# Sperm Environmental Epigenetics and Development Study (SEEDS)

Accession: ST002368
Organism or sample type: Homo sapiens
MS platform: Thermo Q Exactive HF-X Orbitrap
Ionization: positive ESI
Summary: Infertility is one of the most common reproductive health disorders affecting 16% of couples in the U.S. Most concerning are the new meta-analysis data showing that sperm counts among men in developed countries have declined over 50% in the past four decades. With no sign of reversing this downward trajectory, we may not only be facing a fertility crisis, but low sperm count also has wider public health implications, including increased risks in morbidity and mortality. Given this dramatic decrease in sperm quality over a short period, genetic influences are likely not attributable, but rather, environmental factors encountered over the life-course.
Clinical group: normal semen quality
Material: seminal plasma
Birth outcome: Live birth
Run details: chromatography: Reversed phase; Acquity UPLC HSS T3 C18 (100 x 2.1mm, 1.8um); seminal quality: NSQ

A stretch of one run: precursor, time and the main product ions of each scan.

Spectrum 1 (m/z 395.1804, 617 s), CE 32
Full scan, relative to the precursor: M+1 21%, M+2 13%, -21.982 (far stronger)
77.9686(12)
172.0482(25)
190.0388(8)
279.0970(24)
303.1909(20)
323.0979(16)
339.1651(10)
357.1677(21)
359.1556(19)
375.1750(81)
377.1626(128)
393.1846(109)
395.1747(1000)

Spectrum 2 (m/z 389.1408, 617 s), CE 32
56.9650(47)
239.0978(31)
247.0646(73)
259.0630(31)
261.0840(44)
263.1022(27)
265.0737(100)
277.0707(25)
279.0896(32)
291.0884(24)
335.1210(26)
351.1076(23)
353.1302(71)
371.1517(1000)

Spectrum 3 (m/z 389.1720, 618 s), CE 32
56.9652(54)
165.0222(28)
183.0336(28)
197.0491(26)
247.0645(118)
261.0868(40)
263.0949(25)
265.0750(155)
273.0792(26)
279.0872(30)
291.0909(41)
351.1030(28)
353.1282(85)
371.1515(1000)

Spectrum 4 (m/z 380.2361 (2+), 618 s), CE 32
72.0808(1000)
110.0722(294)
185.0970(174)
237.1338(252)
317.2094(351)
326.1715(151)
357.2294(226)
357.7310(207)
362.1916(190)
426.2724(339)
642.3962(183)

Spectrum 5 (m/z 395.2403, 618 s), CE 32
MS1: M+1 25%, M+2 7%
116.9935(7)
172.0476(9)
181.0850(6)
189.1251(5)
271.0933(8)
279.0952(16)
297.1086(6)
303.1891(19)
355.1892(10)
375.1693(21)
377.1670(55)
377.2468(15)
393.1835(15)
395.2356(1000)

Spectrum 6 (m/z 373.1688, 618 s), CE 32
355.1868(1000)

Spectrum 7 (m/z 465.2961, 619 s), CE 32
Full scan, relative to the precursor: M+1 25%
71.0855(52)
84.0442(34)
99.0804(48)
169.1007(44)
185.1324(37)
187.1140(37)
205.1222(36)
236.1624(39)
301.2176(65)
319.2278(37)
336.2518(131)
383.2190(47)
419.2894(40)
465.3014(1000)

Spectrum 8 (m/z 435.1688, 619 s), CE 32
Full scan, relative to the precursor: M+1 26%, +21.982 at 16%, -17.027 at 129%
52.9487(153)
80.9479(174)
123.0823(184)
146.8465(161)
273.0822(158)
371.1577(400)
388.2791(236)
389.1648(1000)
389.2703(163)

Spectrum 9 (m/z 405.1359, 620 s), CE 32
72.9374(53)
204.9942(81)
220.9904(50)
263.0406(50)
289.0520(116)
307.0641(97)
315.1015(88)
341.2136(63)
355.1745(89)
369.1188(117)
373.1925(482)
387.1223(1000)
387.2182(160)
391.1735(92)

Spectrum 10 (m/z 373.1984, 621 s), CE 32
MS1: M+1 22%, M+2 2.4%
355.1870(24)
373.1983(1000)

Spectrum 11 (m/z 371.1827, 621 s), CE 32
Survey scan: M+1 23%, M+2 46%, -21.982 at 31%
56.9650(10)
185.0496(8)
221.0887(6)
239.0957(8)
243.0740(7)
245.0838(6)
263.0948(7)
315.2001(13)
316.1996(9)
327.1270(6)
329.1073(15)
347.1237(9)
353.1649(60)
371.1786(1000)

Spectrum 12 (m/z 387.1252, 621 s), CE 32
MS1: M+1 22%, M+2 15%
72.9370(40)
145.0654(37)
202.9782(53)
204.9943(112)
220.9870(61)
267.0458(74)
269.0626(58)
271.0814(85)
315.1031(89)
345.0769(38)
355.1773(51)
369.1151(123)
373.1852(139)
387.1246(1000)

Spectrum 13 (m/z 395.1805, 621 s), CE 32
77.9686(7)
116.9920(8)
171.0380(5)
172.0467(15)
265.0818(7)
279.0970(16)
283.0891(7)
323.0997(10)
355.1873(10)
359.1565(9)
375.1778(6)
377.1571(90)
395.1817(1000)

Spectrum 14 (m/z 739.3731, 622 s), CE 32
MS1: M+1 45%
56.9650(15)
247.0631(30)
263.0981(17)
265.0739(27)
327.1260(19)
329.1048(50)
347.1177(19)
353.1427(70)
371.1528(592)
389.1633(1000)
403.1793(19)
407.1753(18)
721.3574(18)
739.3734(229)

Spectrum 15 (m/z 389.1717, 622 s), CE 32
56.9638(38)
221.0876(22)
245.0911(27)
247.0628(60)
259.0635(35)
263.1000(24)
265.0748(30)
301.1174(23)
327.1249(24)
329.1051(87)
335.1215(23)
347.1167(30)
353.1426(98)
371.1526(1000)

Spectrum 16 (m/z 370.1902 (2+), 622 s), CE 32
185.0973(56)
201.1284(53)
213.1271(44)
231.1388(42)
279.1764(64)
297.1848(171)
315.1961(406)
316.1993(67)
329.1082(45)
333.2072(104)
353.1405(73)
372.1559(88)
389.1637(1000)
390.1674(136)

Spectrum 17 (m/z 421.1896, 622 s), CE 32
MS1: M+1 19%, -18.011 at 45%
247.0631(20)
263.0978(17)
265.0728(22)
327.1227(16)
329.1042(34)
335.1176(17)
353.1421(48)
371.1531(473)
375.1756(45)
389.1638(1000)
393.1839(31)
403.1803(78)
407.1752(31)
421.1855(102)

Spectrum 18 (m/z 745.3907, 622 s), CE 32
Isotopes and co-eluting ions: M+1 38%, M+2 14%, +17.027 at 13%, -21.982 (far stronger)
373.2006(33)
375.1757(23)
377.1740(77)
393.1750(14)
395.1817(1000)
413.1473(10)
655.2941(14)
671.3546(11)
673.3010(23)
689.3624(70)
691.3082(23)
709.3314(27)

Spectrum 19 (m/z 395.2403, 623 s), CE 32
77.9684(52)
116.9931(81)
172.0479(98)
279.0968(90)
323.0996(56)
355.1880(148)
359.1572(51)
377.1694(1000)

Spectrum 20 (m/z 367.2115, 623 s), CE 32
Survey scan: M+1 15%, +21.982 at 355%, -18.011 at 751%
145.1009(136)
159.1165(115)
169.1011(120)
173.0963(105)
187.1111(226)
215.1064(125)
267.1769(154)
285.1851(725)
295.1703(298)
303.1985(174)
313.1797(1000)
331.1895(438)
349.2000(146)
367.2089(639)

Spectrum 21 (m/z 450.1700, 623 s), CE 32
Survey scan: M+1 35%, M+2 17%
55.9351(170)
72.9372(70)
100.1130(59)
220.9876(64)
276.0470(101)
287.0351(73)
314.0953(76)
330.0930(145)
332.1073(302)
386.1177(1000)
387.1223(80)
388.1390(74)
390.1691(109)
418.1425(833)

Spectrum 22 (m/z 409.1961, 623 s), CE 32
187.0066(259)
205.0205(142)
225.0209(131)
295.0579(123)
305.0853(211)
309.0785(124)
319.1035(150)
323.0954(285)
337.1130(315)
359.1141(136)
377.1789(996)
389.1088(136)
391.1192(769)
395.1674(1000)

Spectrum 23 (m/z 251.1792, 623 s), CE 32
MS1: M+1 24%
143.0858(111)
155.0854(164)
157.1013(136)
167.0856(338)
169.1010(241)
171.1169(120)
181.1013(537)
183.1164(244)
195.1169(1000)
207.1168(100)
209.1328(783)
222.1428(141)
223.1489(313)
233.1312(145)

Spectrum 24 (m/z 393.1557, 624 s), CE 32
60.9579(59)
149.0232(39)
165.0798(37)
166.0853(67)
251.0530(64)
253.0691(31)
269.0656(87)
293.1568(59)
333.1085(48)
339.1165(35)
351.1292(73)
357.1409(137)
375.1408(1000)
379.1733(32)

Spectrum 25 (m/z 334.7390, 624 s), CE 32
158.1055(55)
160.1203(66)
182.1056(62)
186.0998(76)
192.1109(62)
202.1320(89)
214.1305(109)
218.1266(53)
232.1408(95)
262.1665(55)
280.1766(142)
298.1877(429)
316.1988(1000)
317.2003(110)

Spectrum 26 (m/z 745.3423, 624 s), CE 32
110.0715(14)
375.1685(32)
376.1494(14)
377.1746(83)
393.1584(31)
394.1613(35)
395.1824(1000)
413.1403(14)
655.2991(17)
671.3557(14)
673.2979(29)
689.3608(83)
691.3098(31)
709.3279(36)

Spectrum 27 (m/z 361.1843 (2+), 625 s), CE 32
163.1113(105)
171.0815(65)
213.1288(141)
279.1751(75)
297.1841(213)
315.1979(311)
329.1052(242)
333.2069(86)
347.1093(109)
353.1420(194)
371.1530(1000)
372.1569(171)
389.1627(629)
390.1678(93)

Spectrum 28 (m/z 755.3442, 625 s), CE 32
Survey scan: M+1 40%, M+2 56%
55.9348(29)
204.9950(37)
220.9877(26)
263.0361(45)
267.0442(26)
271.0811(31)
315.1056(33)
369.1152(92)
386.1229(136)
387.1252(1000)
388.1297(78)
404.1404(35)
405.1361(207)
719.3196(37)

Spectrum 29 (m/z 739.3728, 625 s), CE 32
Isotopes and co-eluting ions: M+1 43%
221.0840(11)
247.0639(49)
265.0746(23)
273.0761(21)
291.0860(13)
327.1241(19)
329.1064(35)
347.1189(12)
353.1421(75)
371.1529(524)
389.1634(1000)
407.1742(17)
721.3725(21)
739.3737(288)

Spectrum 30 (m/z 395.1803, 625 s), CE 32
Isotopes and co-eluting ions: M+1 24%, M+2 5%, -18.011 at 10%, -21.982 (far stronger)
77.9686(5)
116.9924(6)
172.0470(11)
279.0964(18)
349.2553(11)
355.1946(13)
359.1571(8)
377.1700(86)
395.1781(1000)

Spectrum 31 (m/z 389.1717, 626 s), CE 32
56.9651(47)
165.0227(32)
179.0382(25)
247.0639(84)
259.0610(23)
261.0811(27)
265.0752(43)
273.0794(42)
291.0916(27)
301.1134(26)
327.1239(32)
329.1047(69)
353.1423(115)
371.1529(1000)

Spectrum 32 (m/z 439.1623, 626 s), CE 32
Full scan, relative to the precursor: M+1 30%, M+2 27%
211.0262(125)
223.0248(112)
289.0733(144)
303.0909(257)
305.0673(88)
307.0855(117)
317.1088(119)
321.1029(205)
335.1136(289)
385.1250(109)
389.1252(1000)
393.1506(192)
407.1401(400)
421.1934(125)

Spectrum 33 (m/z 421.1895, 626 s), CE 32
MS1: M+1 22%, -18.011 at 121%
239.0965(20)
247.0651(16)
257.1081(19)
273.0790(46)
291.0901(71)
319.1260(21)
329.1055(24)
353.1421(39)
371.1530(485)
375.1775(27)
389.1636(1000)
393.1849(16)
403.2453(43)
407.1736(78)

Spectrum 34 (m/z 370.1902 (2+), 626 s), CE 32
81.0701(94)
109.1013(96)
147.1173(179)
161.1335(158)
213.1302(81)
297.1858(255)
304.5849(78)
315.1928(350)
333.2088(202)
353.1446(134)
372.1514(143)
389.1618(1000)
390.1714(119)
563.5093(80)

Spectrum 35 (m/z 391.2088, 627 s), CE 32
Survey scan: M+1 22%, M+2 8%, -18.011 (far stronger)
116.1341(6)
149.0233(87)
149.0469(7)
167.0353(12)
223.0078(9)
291.0817(7)
293.0966(12)
303.0805(6)
319.1041(8)
329.1770(8)
355.1574(10)
373.1777(110)
377.1743(29)
391.2132(1000)

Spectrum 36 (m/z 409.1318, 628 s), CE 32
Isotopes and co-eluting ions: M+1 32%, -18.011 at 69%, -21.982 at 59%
171.0121(128)
187.0057(159)
291.0620(172)
293.0486(219)
309.0719(146)
337.1131(147)
347.1517(295)
373.1678(258)
377.1674(411)
391.1071(1000)
391.2106(156)
395.1749(557)

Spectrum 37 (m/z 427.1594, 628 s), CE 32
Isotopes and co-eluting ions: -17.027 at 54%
129.0882(94)
359.1087(120)
371.0923(92)
377.1302(261)
395.1257(1000)
409.1451(120)
413.1422(601)

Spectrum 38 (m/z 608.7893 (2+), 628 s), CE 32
86.0965(502)
110.0720(94)
120.0810(403)
132.1026(236)
156.1020(105)
201.1235(1000)
229.1199(251)
259.1417(122)
494.7330(85)
740.3484(115)
841.3911(246)
972.3798(137)
988.4730(382)
989.4473(150)

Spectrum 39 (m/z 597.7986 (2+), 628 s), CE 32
84.0447(97)
86.0965(1000)
102.0555(103)
120.0810(320)
132.1021(482)
156.1039(59)
185.0938(77)
201.1233(638)
229.1184(225)
230.1164(85)
245.0807(78)
245.1874(153)
376.1901(62)
950.3986(74)

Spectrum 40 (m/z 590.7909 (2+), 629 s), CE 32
84.0446(95)
86.0965(1000)
102.0550(96)
120.0808(343)
132.1023(480)
156.1026(57)
171.0766(58)
201.1236(777)
229.1185(229)
230.1160(59)
245.0775(105)
245.1855(132)
376.1871(58)
936.3752(67)

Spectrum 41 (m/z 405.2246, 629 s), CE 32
70.0652(40)
72.9370(85)
223.0046(41)
263.0407(81)
289.0562(98)
303.1578(91)
307.0623(61)
317.0923(53)
335.0965(60)
355.1751(71)
369.1143(166)
373.1968(692)
387.1227(1000)
391.1765(51)

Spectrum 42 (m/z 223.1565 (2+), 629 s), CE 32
191.1037(11)
207.0324(71)
209.0117(23)
225.0430(1000)
226.0442(23)
227.0221(97)

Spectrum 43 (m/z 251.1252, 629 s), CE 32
87.9875(55)
98.9844(110)
145.0970(67)
161.0117(106)
167.0846(76)
173.0116(145)
183.1168(55)
188.9711(326)
195.1180(153)
206.9796(466)
209.1335(132)
218.9802(244)
236.9930(355)
251.1262(1000)

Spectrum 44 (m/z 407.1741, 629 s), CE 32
219.0280(30)
231.0299(28)
243.0846(27)
291.0421(47)
303.0828(40)
319.1200(47)
321.0960(36)
337.1249(91)
345.1329(43)
371.1514(236)
375.2000(109)
389.1515(500)
407.1704(1000)

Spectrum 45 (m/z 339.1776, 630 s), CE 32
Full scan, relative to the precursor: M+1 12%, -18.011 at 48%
84.9378(9)
85.0278(31)
202.8723(17)
220.8840(17)
248.9543(8)
302.7637(13)
304.9424(15)
310.9169(10)
322.9522(15)
339.1767(1000)

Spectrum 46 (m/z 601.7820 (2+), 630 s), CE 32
86.0965(507)
120.0812(372)
132.1020(189)
156.1019(97)
201.1236(1000)
202.1273(79)
229.1189(231)
740.3445(96)
827.3748(215)
828.3796(77)
958.3764(176)
974.4499(381)
975.4399(158)
1071.4554(102)

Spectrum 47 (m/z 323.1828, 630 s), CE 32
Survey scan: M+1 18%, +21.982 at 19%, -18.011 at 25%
72.9370(21)
84.9373(13)
102.9489(12)
190.8738(33)
206.8665(16)
208.8835(89)
218.8681(65)
220.8837(22)
224.8812(14)
236.8785(14)
258.8626(15)
308.9383(51)
309.0801(15)
323.1836(1000)

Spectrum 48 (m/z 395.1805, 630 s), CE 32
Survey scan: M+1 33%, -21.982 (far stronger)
363.1469(935)
375.1725(412)
377.1647(1000)
377.2501(585)

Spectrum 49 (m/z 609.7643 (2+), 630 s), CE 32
86.0965(248)
120.0804(80)
201.1229(117)
365.6381(96)
387.1606(152)
423.1541(180)
430.1646(85)
444.1582(77)
487.6704(139)
544.2095(95)
552.2452(85)
553.2203(158)
553.7258(74)
609.7636(1000)

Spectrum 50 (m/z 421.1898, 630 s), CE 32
278.0703(32)
371.1542(241)
389.1618(379)
403.2456(1000)
403.3691(33)
407.1717(36)

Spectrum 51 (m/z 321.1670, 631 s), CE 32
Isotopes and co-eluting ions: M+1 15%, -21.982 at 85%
83.9493(39)
204.8734(43)
206.8918(39)
218.8755(39)
289.1879(37)
306.9414(61)
321.1696(1000)

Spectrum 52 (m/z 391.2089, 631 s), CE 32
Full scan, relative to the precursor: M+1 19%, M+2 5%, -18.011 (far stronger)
56.9652(10)
57.0704(7)
149.0229(75)
167.0357(12)
189.0102(8)
261.0821(9)
291.0789(7)
321.1441(7)
331.1237(11)
337.1118(8)
355.1658(19)
371.1519(9)
373.1675(223)
391.2056(1000)

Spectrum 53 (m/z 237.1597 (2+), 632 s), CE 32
73.0471(75)
81.0699(60)
107.0522(90)
179.1068(69)
181.1010(90)
195.1168(198)
207.0320(78)
207.0710(198)
209.1327(59)
222.9754(91)
223.0639(1000)
225.0796(65)
228.1544(144)
244.2057(66)

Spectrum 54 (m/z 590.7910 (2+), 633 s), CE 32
86.0962(1000)
110.0717(900)
146.1862(457)
201.1239(833)
216.5974(522)
229.1189(467)
295.3746(450)
389.1626(487)
429.1362(437)
474.1098(461)
559.0768(486)
964.3572(519)
1047.3743(489)

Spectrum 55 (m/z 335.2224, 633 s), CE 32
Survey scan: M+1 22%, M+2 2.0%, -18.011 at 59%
81.0701(43)
93.0697(40)
131.0860(44)
133.0652(48)
159.1168(52)
160.1212(69)
172.1206(43)
184.1206(46)
188.1139(56)
202.1304(109)
272.2106(60)
282.1927(118)
300.2033(478)
318.2142(1000)

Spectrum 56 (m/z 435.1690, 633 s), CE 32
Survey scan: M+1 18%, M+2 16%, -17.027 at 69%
172.0448(46)
313.1137(62)
353.1543(54)
371.1554(448)
389.1637(1000)
417.2222(201)

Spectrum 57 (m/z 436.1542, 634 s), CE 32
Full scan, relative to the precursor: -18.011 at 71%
55.9347(278)
72.9376(122)
234.0338(413)
249.0224(125)
276.0500(149)
289.0534(410)
303.0698(177)
328.0745(414)
330.0934(176)
375.0905(1000)
386.1208(561)
390.1682(363)
392.2455(208)
404.1340(264)

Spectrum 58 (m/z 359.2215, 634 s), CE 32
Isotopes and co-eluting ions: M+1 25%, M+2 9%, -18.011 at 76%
81.0700(281)
93.0700(308)
95.0859(194)
105.0697(223)
107.0854(192)
117.0698(214)
131.0856(239)
135.0809(350)
143.0861(188)
171.1177(190)
213.1267(196)
305.1890(240)
323.2004(593)
341.2118(1000)

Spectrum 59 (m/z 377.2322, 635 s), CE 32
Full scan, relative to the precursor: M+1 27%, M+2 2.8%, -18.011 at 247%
81.0699(439)
85.0646(296)
93.0699(398)
95.0857(390)
105.0695(329)
119.0864(325)
131.0856(444)
135.0815(359)
145.1011(419)
157.1015(300)
287.1995(298)
323.2021(713)
341.2111(1000)
359.2222(942)

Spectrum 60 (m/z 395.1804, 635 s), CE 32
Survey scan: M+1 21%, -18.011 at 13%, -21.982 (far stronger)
116.9917(11)
172.0472(16)
216.1531(9)
279.0930(9)
295.1722(7)
345.1097(7)
355.1841(17)
377.1668(144)
393.1288(8)
395.1754(1000)
